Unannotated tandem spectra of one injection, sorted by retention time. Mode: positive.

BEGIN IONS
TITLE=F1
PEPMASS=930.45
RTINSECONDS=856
378.48 21
394.67 14
480.15 28
495.83 11
515.09 6
550.17 5
560.00 9
565.44 21
581.01 6
680.67 6
729.80 24
770.16 18
775.54 14
779.76 6
787.57 19
817.01 6
823.84 9
840.19 5
850.15 10
862.69 20
867.42 6
871.44 7
885.06 18
887.17 15
897.33 8
911.25 32
928.76 22
930.14 100
END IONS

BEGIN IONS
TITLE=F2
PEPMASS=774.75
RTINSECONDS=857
229.25 13
344.65 17
347.13 33
410.01 12
450.18 14
453.00 10
501.49 17
511.19 21
512.81 9
520.09 27
535.25 15
544.81 11
595.06 10
597.40 13
634.83 23
646.82 62
659.24 35
672.26 10
675.29 20
693.17 28
694.97 31
698.08 6
729.41 20
738.97 100
756.27 59
768.16 36
END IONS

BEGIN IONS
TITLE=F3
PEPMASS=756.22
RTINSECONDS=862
413.45 19
427.82 12
513.10 11
597.29 10
610.10 26
612.53 28
619.95 12
643.01 66
682.10 53
683.18 53
696.04 43
703.46 13
710.41 31
716.90 100
720.08 9
725.05 33
727.90 30
738.00 65
756.21 89
END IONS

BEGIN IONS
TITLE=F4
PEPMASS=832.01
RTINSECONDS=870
288.80 13
291.09 25
298.45 14
307.72 44
323.63 7
325.18 11
331.14 13
354.92 20
381.15 10
388.91 7
404.05 6
477.08 7
542.69 42
545.88 9
567.16 15
584.95 23
602.23 19
604.95 12
631.90 10
672.04 22
711.02 12
717.75 6
735.82 11
797.15 25
801.05 13
814.16 30
822.37 100
831.90 43
END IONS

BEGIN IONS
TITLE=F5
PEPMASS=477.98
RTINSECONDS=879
161.88 31
187.06 58
218.95 31
228.91 24
240.68 90
252.75 100
254.85 46
266.80 36
268.97 39
271.91 22
276.71 19
278.83 32
280.64 39
293.08 23
294.91 17
306.83 30
307.75 18
309.01 40
311.75 25
332.15 25
381.78 30
392.91 25
397.90 18
423.24 29
432.45 17
445.75 31
459.25 23
478.26 28
END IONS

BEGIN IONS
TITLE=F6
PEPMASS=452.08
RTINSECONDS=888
215.07 6
241.01 14
243.05 23
252.92 9
254.98 6
280.88 5
287.92 11
297.91 37
315.79 44
318.65 6
336.99 18
337.98 8
353.30 9
365.23 7
369.13 5
376.09 100
377.04 31
379.23 12
390.99 10
398.00 12
410.23 5
417.16 9
423.16 5
424.14 44
432.93 7
434.06 61
435.03 18
452.00 11
END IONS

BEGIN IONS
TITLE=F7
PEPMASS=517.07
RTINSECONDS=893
157.88 2
191.97 2
279.17 2
324.02 3
342.07 71
345.95 8
354.95 3
356.15 100
366.04 73
368.69 2
371.79 3
372.92 3
385.49 3
387.83 4
402.22 6
412.96 2
420.81 6
430.06 2
441.58 5
453.14 2
456.23 4
470.79 6
474.42 6
481.02 16
484.95 4
498.06 20
499.10 37
517.28 16
END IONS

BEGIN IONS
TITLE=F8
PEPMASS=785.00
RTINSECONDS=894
381.52 100
464.42 15
481.79 29
495.44 22
501.08 78
503.08 30
530.77 32
546.44 17
577.59 21
605.25 35
608.61 41
610.85 41
615.00 38
631.92 16
641.90 30
671.37 31
717.89 26
737.94 10
739.11 39
748.54 9
752.82 48
765.97 38
767.14 83
END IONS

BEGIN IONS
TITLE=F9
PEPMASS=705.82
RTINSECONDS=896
296.53 16
324.32 23
470.96 29
516.78 12
518.11 13
529.95 33
570.35 10
574.02 95
579.70 20
592.14 67
627.75 15
648.96 100
659.43 6
660.34 21
662.46 4
669.60 8
670.30 28
673.03 35
687.28 25
688.23 47
700.04 24
706.11 74
END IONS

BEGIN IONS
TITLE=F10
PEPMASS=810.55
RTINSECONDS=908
230.78 24
260.88 39
388.25 19
397.69 47
523.73 66
526.14 22
605.28 45
616.89 41
633.15 22
634.99 20
649.16 35
661.10 79
666.22 51
668.15 45
674.63 30
696.78 45
697.96 33
712.03 29
736.86 31
738.25 48
748.28 23
757.11 100
763.75 30
767.26 38
778.01 87
779.62 30
785.66 56
810.20 89
END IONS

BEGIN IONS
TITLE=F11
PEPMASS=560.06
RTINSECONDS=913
196.07 12
252.60 12
275.77 10
300.74 19
317.92 8
386.06 15
391.99 36
397.96 3
447.95 30
476.33 26
492.18 21
507.65 16
515.91 15
517.20 9
522.92 6
540.72 5
542.03 76
555.55 23
560.38 100
END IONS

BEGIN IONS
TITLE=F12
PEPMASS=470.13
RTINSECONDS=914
204.92 2
226.00 5
242.25 2
297.11 4
305.90 12
310.99 3
324.89 6
333.89 27
341.08 100
351.22 3
353.05 6
353.83 4
365.09 7
369.02 3
383.05 16
386.00 3
394.91 6
412.23 6
416.16 2
421.32 4
424.11 3
424.93 35
441.39 13
442.06 39
451.79 14
452.47 7
455.21 6
470.11 23
END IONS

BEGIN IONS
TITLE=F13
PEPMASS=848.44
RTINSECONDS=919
248.79 18
383.92 24
475.89 23
509.11 18
516.20 27
565.99 23
575.28 57
584.33 25
595.12 19
627.44 14
655.60 75
659.08 35
662.51 48
664.37 13
688.09 36
690.44 69
696.25 14
707.03 49
727.29 25
752.87 18
762.42 13
769.84 18
779.45 32
802.00 99
814.29 38
816.12 89
831.31 47
848.16 100
END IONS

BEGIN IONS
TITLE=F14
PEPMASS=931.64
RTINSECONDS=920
336.26 2
356.67 3
372.07 2
512.17 2
515.17 3
555.80 5
642.65 3
673.22 4
681.01 4
708.63 8
800.01 3
816.84 8
819.21 2
842.23 6
844.46 2
869.87 4
884.42 2
885.86 3
894.09 5
895.57 17
896.23 5
900.20 7
901.05 4
904.11 3
914.03 4
914.68 8
930.14 25
931.28 100
END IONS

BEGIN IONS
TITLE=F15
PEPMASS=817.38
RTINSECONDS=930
337.07 17
378.93 7
417.01 5
448.83 11
514.95 8
530.52 11
549.14 11
611.29 14
616.77 9
644.33 26
673.55 5
687.14 9
690.35 3
693.98 18
698.61 6
715.54 47
743.26 46
753.26 11
761.29 18
773.00 3
775.01 6
781.44 6
783.91 8
787.96 8
794.71 15
798.97 8
800.76 23
817.22 100
END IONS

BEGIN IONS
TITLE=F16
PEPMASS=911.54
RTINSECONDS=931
408.15 30
446.82 13
450.86 51
456.15 12
477.51 72
484.13 16
517.12 23
521.88 11
547.13 13
560.71 14
567.61 35
575.11 19
597.09 38
637.96 35
729.91 58
738.20 44
745.23 15
755.33 23
784.88 36
792.83 44
796.96 46
798.99 10
842.26 42
850.21 42
863.93 85
879.54 100
892.24 25
911.31 16
END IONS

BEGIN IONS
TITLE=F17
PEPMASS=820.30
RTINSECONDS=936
273.96 2
306.74 4
340.93 4
429.11 3
488.91 6
489.80 5
496.76 2
545.13 4
560.76 2
632.22 4
656.70 5
663.28 5
664.35 9
684.17 2
723.23 100
724.21 52
727.97 4
751.78 5
754.08 3
760.32 25
761.34 13
762.68 6
769.02 4
782.34 3
788.17 3
801.27 2
802.14 3
820.23 77
END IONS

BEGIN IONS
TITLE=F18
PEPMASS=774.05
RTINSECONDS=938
337.10 27
376.56 21
439.84 32
464.06 47
490.63 90
529.23 35
618.46 73
644.28 77
647.23 48
687.34 51
705.40 20
727.12 15
727.95 19
731.23 23
738.67 54
742.04 100
755.38 39
756.34 46
774.32 43
END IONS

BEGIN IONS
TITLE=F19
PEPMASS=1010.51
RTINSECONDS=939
593.14 42
736.17 46
782.06 97
861.20 100
992.52 74
END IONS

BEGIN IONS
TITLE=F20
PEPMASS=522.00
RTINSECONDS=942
257.02 23
343.03 40
344.85 12
346.07 28
355.33 60
367.03 11
369.10 29
397.94 20
400.16 7
405.50 21
408.25 48
442.03 15
461.86 7
467.11 13
476.94 27
478.91 8
486.17 50
492.99 60
502.97 12
504.10 26
514.81 35
522.03 100
END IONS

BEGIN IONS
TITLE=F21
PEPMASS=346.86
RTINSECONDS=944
163.95 16
165.02 11
317.80 98
318.89 100
328.91 3
END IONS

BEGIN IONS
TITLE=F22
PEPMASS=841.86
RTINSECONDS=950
333.20 26
405.76 18
527.48 23
529.04 13
530.98 64
595.02 20
596.86 14
616.93 26
623.92 15
629.81 14
650.94 10
664.13 10
683.92 21
702.32 10
729.08 60
730.93 9
752.53 27
788.59 17
796.17 24
797.19 17
798.10 13
805.09 56
806.11 69
807.97 12
822.96 8
823.58 5
832.26 100
END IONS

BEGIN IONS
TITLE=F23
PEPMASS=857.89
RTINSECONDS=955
445.14 24
568.49 22
580.22 20
584.10 50
630.68 30
654.93 51
694.81 10
702.79 25
743.98 13
757.89 35
760.06 57
773.16 48
781.10 31
791.70 27
797.15 40
797.93 14
800.60 75
811.79 51
820.04 29
824.97 45
826.26 19
829.78 33
832.95 34
839.01 100
840.18 89
841.29 43
846.50 7
858.03 25
END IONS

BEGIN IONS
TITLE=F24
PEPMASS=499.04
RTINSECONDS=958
181.01 19
274.65 9
299.13 6
321.65 26
339.02 11
355.22 6
367.92 22
376.03 15
385.70 100
386.90 5
400.09 16
407.94 7
413.58 7
425.91 8
441.08 27
452.95 12
457.62 13
466.39 35
499.13 86
END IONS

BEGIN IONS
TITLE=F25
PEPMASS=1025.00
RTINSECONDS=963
509.36 29
561.97 4
1025.16 100
END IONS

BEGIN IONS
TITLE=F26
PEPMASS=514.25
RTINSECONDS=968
221.03 1
326.26 1
344.01 21
344.86 6
358.81 2
368.17 2
374.99 1
385.69 2
400.81 2
401.96 2
416.09 1
496.51 2
514.13 100
END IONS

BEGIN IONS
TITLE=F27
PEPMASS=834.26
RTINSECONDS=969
321.25 33
334.76 11
354.62 31
356.64 25
381.46 12
406.63 25
450.79 61
490.18 25
511.03 29
596.54 49
622.19 24
644.49 37
673.05 13
703.16 15
744.22 34
753.98 30
761.24 68
774.48 55
784.14 43
791.16 24
796.23 14
798.62 16
801.89 37
806.04 41
814.85 19
815.58 24
817.23 74
834.49 100
END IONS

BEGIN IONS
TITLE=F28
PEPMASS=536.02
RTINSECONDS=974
218.06 6
243.86 2
255.84 14
275.79 4
327.64 12
346.48 5
360.15 4
366.11 5
373.95 31
374.89 98
402.24 3
421.29 9
451.94 3
467.42 7
473.01 83
473.91 100
489.14 21
490.05 60
490.87 82
504.07 5
507.13 5
517.89 6
536.08 37
END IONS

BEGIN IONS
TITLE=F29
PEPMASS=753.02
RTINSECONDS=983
417.89 21
422.89 12
441.07 19
494.24 19
554.65 8
599.44 11
635.95 12
673.90 28
675.01 5
690.08 13
709.10 12
721.08 45
723.99 15
725.18 33
734.01 18
735.50 14
753.27 100
END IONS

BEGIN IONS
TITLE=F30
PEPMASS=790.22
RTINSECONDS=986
232.82 2
345.30 7
346.17 2
406.63 4
422.17 6
444.06 3
457.14 6
493.35 3
536.88 9
541.01 7
601.00 7
617.07 3
628.10 4
642.61 4
649.15 9
654.18 4
656.55 3
693.32 100
694.28 44
696.99 10
703.96 4
746.35 11
747.49 9
757.35 3
761.95 13
772.12 22
773.40 3
790.25 71
END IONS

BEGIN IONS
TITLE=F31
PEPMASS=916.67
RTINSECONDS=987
295.17 18
395.06 16
453.53 14
562.08 5
631.76 28
647.04 8
656.98 21
659.66 5
682.13 20
714.36 5
763.41 5
768.27 19
791.05 3
814.31 17
836.24 12
848.29 13
883.88 21
887.76 17
892.48 19
896.60 11
899.47 11
916.37 100
END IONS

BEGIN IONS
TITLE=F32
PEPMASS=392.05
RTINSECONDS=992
149.05 2
163.96 12
178.83 4
209.84 24
345.91 58
373.16 2
373.90 100
END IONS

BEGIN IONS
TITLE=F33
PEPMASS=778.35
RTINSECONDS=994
455.03 1
637.38 2
674.44 1
681.21 100
682.20 20
734.19 9
735.30 4
742.90 1
749.21 2
760.12 1
778.26 57
END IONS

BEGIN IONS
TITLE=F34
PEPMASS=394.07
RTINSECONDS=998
164.97 2
209.86 4
210.76 5
211.93 1
346.93 28
348.03 9
374.86 100
375.89 29
END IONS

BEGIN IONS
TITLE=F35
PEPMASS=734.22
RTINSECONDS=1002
263.09 19
411.12 30
430.00 4
494.77 17
511.04 21
527.19 12
545.30 18
546.12 14
552.18 21
612.11 9
635.22 14
670.51 16
690.10 12
698.07 13
716.44 8
734.02 100
END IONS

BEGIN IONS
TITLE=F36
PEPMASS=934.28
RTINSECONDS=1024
261.65 20
288.69 28
376.90 17
378.70 42
545.33 19
588.21 24
663.93 14
708.29 24
714.62 16
725.32 17
754.75 11
786.13 30
787.02 18
812.74 42
822.50 28
838.55 15
845.95 19
868.39 14
874.33 12
888.12 16
894.86 15
897.07 14
898.07 100
899.41 17
900.56 35
902.17 62
933.92 13
934.59 19
END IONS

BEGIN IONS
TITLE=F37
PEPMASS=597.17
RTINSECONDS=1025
252.41 8
293.19 8
324.19 8
347.93 9
374.24 17
406.06 11
420.08 43
447.99 42
454.13 4
468.32 3
510.11 20
515.26 45
520.83 10
554.98 11
564.94 35
579.06 61
596.85 100
END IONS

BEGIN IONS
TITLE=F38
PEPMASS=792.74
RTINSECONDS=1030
257.96 19
265.09 24
321.75 20
348.77 14
383.66 40
396.83 30
401.00 23
447.89 30
532.92 55
538.90 47
581.05 14
616.97 28
630.87 23
651.16 26
668.90 26
679.13 19
680.01 41
686.39 21
691.97 17
695.25 100
696.44 70
733.77 64
749.28 72
756.95 33
760.16 25
761.19 17
774.68 62
775.32 18
END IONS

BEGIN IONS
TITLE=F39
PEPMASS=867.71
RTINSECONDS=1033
315.86 5
486.87 8
552.89 4
561.08 7
612.41 4
632.83 5
671.22 15
672.10 21
674.12 7
686.03 4
719.46 5
730.83 8
753.14 6
754.22 10
769.19 13
770.19 6
781.79 10
797.21 92
798.31 100
800.09 6
816.95 4
822.94 6
824.97 7
831.35 3
832.00 17
838.68 6
839.35 6
850.10 29
END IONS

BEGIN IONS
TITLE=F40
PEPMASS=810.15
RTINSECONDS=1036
326.03 21
358.57 17
382.15 12
397.16 15
426.91 10
441.13 11
443.98 19
451.54 25
471.86 72
499.96 10
546.95 23
552.85 13
574.14 11
599.36 20
603.01 11
615.63 14
641.09 14
649.13 16
666.74 10
692.14 17
695.92 16
700.48 15
763.21 8
777.15 10
782.10 100
790.85 15
791.94 37
810.25 31
END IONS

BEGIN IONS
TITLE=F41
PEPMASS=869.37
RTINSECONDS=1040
434.02 8
509.29 12
540.00 6
626.99 5
629.81 10
673.04 15
674.51 5
680.39 5
696.55 13
732.94 13
739.04 7
755.80 7
757.21 13
790.56 5
798.17 47
799.30 100
800.12 22
810.00 14
811.20 5
821.96 6
823.79 5
824.77 14
834.09 10
842.53 7
850.41 12
851.41 12
867.44 9
869.18 76
END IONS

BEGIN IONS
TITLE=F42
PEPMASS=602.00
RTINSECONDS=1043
302.71 23
390.08 19
411.15 34
414.27 12
441.44 73
503.05 6
523.87 18
574.34 32
583.75 54
602.08 100
END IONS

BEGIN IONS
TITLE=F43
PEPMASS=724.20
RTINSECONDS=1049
220.70 50
308.16 42
337.40 34
429.73 6
459.69 31
479.17 30
491.93 66
514.23 9
529.02 20
560.29 48
570.25 16
577.15 17
590.11 8
600.69 19
601.42 32
602.96 15
605.29 7
638.42 17
665.01 11
678.52 21
680.77 6
688.88 13
706.15 20
715.15 13
719.57 20
724.41 100
END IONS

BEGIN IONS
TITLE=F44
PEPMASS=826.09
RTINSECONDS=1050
234.15 11
360.80 10
514.66 7
519.72 7
528.00 7
552.10 10
554.92 6
561.75 14
576.91 9
581.07 6
596.89 9
597.83 13
598.78 34
613.33 7
624.86 12
651.02 8
711.71 7
719.76 16
734.28 10
771.42 22
779.95 51
788.08 12
789.04 8
789.94 16
806.96 40
807.92 100
817.69 13
826.48 19
END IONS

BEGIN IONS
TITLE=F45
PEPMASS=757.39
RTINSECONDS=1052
343.54 38
371.33 9
417.70 11
468.82 5
471.31 16
485.64 12
525.38 19
535.45 27
563.16 25
574.20 15
583.65 9
588.73 4
614.92 3
620.75 16
624.14 10
625.06 32
626.09 100
626.91 15
629.34 10
640.02 16
644.94 4
653.91 6
661.66 15
682.76 26
685.22 4
685.92 9
729.02 23
757.31 50
END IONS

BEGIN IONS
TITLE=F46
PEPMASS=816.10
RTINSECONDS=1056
331.04 8
428.90 7
443.82 10
462.09 8
471.88 24
473.07 12
527.79 13
529.01 16
530.75 9
538.22 8
547.12 11
548.15 30
559.88 74
568.64 7
660.98 28
673.95 11
699.17 14
703.51 10
713.09 7
741.21 8
754.77 11
760.08 20
763.90 13
787.19 42
788.03 22
796.97 18
807.32 12
816.22 100
END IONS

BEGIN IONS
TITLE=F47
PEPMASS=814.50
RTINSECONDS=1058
265.96 6
311.21 5
358.78 12
359.88 4
376.74 5
385.78 4
437.74 7
443.92 10
471.96 24
473.01 14
474.57 19
501.24 6
505.03 5
547.12 4
587.43 5
589.70 4
627.75 9
644.83 7
649.54 3
714.01 9
741.23 4
750.44 10
769.06 6
770.19 8
779.19 16
786.09 100
795.96 38
814.22 25
END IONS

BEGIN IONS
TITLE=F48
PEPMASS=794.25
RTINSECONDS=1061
652.30 4
695.24 15
696.33 100
697.33 65
749.44 6
750.29 16
794.25 98
END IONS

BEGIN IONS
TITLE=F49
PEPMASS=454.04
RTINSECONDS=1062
244.96 2
300.15 1
300.96 2
310.96 1
317.34 2
318.00 3
326.59 2
337.04 8
340.85 4
341.49 2
350.14 1
351.74 6
353.10 2
363.09 3
366.87 1
368.24 2
368.93 2
370.23 2
377.93 2
381.01 21
409.04 17
417.60 2
423.53 3
426.04 100
435.07 4
435.97 23
446.13 3
454.09 3
END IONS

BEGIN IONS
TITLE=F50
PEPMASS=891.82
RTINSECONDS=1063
387.97 14
388.73 9
427.83 6
455.39 9
524.97 28
526.13 4
553.00 74
554.08 37
554.71 4
574.57 4
668.10 16
669.06 6
701.08 4
716.22 5
726.17 4
735.53 4
776.19 4
777.28 5
792.18 5
801.38 4
845.26 4
856.06 5
860.48 5
863.22 100
864.27 47
873.20 7
874.08 5
890.07 25
END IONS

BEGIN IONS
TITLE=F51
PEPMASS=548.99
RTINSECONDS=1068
293.79 1
307.01 1
373.87 97
408.30 4
436.06 13
461.13 3
471.46 2
486.98 100
503.76 3
505.15 1
520.99 2
530.26 2
549.31 6
END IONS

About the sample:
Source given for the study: six distinct collections of cyanobacteria
Acquired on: LCQ Classic
Preparation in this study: Cyanobacterial extracts fractionated into nine fractions by polarity; LC-MS/MS on an LCQ Classic.
Fraction: I
Data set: Molecular networking as a dereplication strategy-Figure 3
Accession: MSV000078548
